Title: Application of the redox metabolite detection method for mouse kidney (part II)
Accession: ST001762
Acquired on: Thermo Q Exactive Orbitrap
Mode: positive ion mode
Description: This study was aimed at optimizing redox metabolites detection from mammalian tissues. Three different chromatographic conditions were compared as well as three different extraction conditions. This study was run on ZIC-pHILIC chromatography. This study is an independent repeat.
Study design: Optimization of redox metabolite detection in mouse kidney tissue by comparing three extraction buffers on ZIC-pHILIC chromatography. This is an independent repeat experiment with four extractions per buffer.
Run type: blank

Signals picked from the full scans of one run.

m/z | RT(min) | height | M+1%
172.958 | 12.58 | 2.7e4 | -
256.165 | 12.58 | 2.2e4 | -
229.235 | 12.62 | 3.1e4 | -
155.982 | 12.62 | 2.9e4 | -
217.191 | 12.62 | 1.8e4 | -
332.999 | 12.65 | 2.5e4 | -
100.039 | 12.65 | 2.4e4 | -
189.123 | 12.69 | 3.3e4 | -
185.117 | 12.69 | 3.3e4 | -
256.263 | 12.69 | 2.9e4 | -
170.129 | 12.69 | 2.6e4 | -
124.041 | 12.69 | 2.4e4 | -
414.849 | 12.73 | 3.0e4 | -
164.930 | 12.73 | 2.8e4 | -
148.025 | 12.73 | 2.5e4 | -
476.198 | 12.73 | 2.2e4 | -
284.149 | 12.76 | 3.4e4 | -
382.876 | 12.76 | 3.2e4 | -
195.974 | 12.76 | 3.1e4 | -
234.149 | 12.76 | 3.1e4 | -
125.038 | 12.76 | 2.8e4 | -
121.065 | 12.76 | 2.7e4 | -
314.146 | 12.76 | 2.5e4 | -
260.149 | 12.76 | 2.0e4 | -
184.133 | 12.76 | 1.9e4 | -
415.211 | 12.76 | 1.8e4 | -
268.103 | 12.80 | 3.0e4 | -
156.149 | 12.80 | 3.0e4 | -
391.960 | 12.80 | 2.8e4 | -
202.144 | 12.80 | 2.5e4 | -
488.358 | 12.80 | 2.2e4 | -
285.200 | 12.80 | 2.1e4 | -
402.883 | 12.84 | 2.9e4 | -
183.101 | 12.84 | 2.8e4 | -
326.882 | 12.84 | 2.2e4 | -
109.101 | 12.87 | 2.9e4 | -
290.268 | 12.87 | 2.8e4 | -
300.201 | 12.87 | 2.7e4 | -
123.080 | 12.91 | 2.6e4 | -
169.086 | 12.94 | 3.2e4 | -
280.104 | 12.94 | 2.9e4 | -
210.112 | 12.94 | 2.5e4 | -
191.128 | 12.94 | 2.0e4 | -
121.040 | 12.94 | 1.9e4 | -
173.165 | 12.98 | 3.2e4 | -
167.154 | 12.98 | 3.0e4 | -
194.154 | 12.98 | 3.0e4 | -
198.949 | 12.98 | 2.2e4 | -
175.112 | 12.98 | 2.1e4 | -
149.060 | 13.02 | 3.4e4 | -
256.175 | 13.02 | 3.3e4 | -
138.091 | 13.02 | 3.3e4 | -
131.162 | 13.02 | 2.8e4 | -
203.955 | 13.02 | 2.6e4 | -
413.266 | 13.02 | 1.7e4 | -
280.162 | 13.05 | 3.4e4 | -
200.128 | 13.05 | 3.2e4 | -
339.131 | 13.05 | 3.1e4 | -
285.200 | 13.05 | 3.1e4 | -
171.959 | 13.05 | 2.8e4 | -
204.123 | 13.05 | 2.3e4 | -
181.122 | 13.05 | 2.3e4 | -
153.138 | 13.05 | 2.0e4 | -
303.903 | 13.09 | 3.3e4 | -
103.955 | 13.09 | 3.2e4 | -
379.901 | 13.09 | 3.2e4 | -
283.165 | 13.09 | 2.9e4 | -
220.182 | 13.09 | 2.5e4 | -
203.143 | 13.09 | 2.1e4 | -
324.859 | 13.09 | 1.9e4 | -
116.002 | 13.13 | 3.3e4 | -
223.096 | 13.13 | 3.3e4 | -
118.068 | 13.13 | 2.8e4 | -
89.060 | 13.13 | 2.7e4 | -
130.086 | 13.13 | 2.5e4 | -
415.042 | 13.13 | 2.5e4 | -
221.117 | 13.13 | 2.5e4 | -
332.005 | 13.13 | 2.1e4 | -
612.182 | 13.16 | 3.1e4 | -
155.982 | 13.16 | 2.7e4 | -
156.149 | 13.16 | 2.6e4 | -
408.272 | 13.16 | 2.6e4 | -
360.362 | 13.16 | 2.4e4 | -
576.410 | 13.16 | 2.3e4 | -
240.894 | 13.16 | 2.3e4 | -
535.264 | 13.20 | 3.1e4 | -
292.908 | 13.20 | 3.1e4 | -
148.025 | 13.20 | 2.2e4 | -
138.091 | 13.24 | 3.3e4 | -
168.138 | 13.24 | 3.1e4 | -
572.488 | 13.24 | 2.9e4 | -
100.039 | 13.24 | 2.6e4 | -
165.055 | 13.24 | 2.6e4 | -
174.112 | 13.24 | 2.4e4 | -
131.085 | 13.24 | 2.4e4 | -
102.091 | 13.27 | 3.3e4 | -
268.103 | 13.27 | 3.2e4 | -
314.146 | 13.27 | 2.7e4 | -
198.949 | 13.27 | 2.6e4 | -
142.938 | 13.27 | 2.2e4 | -
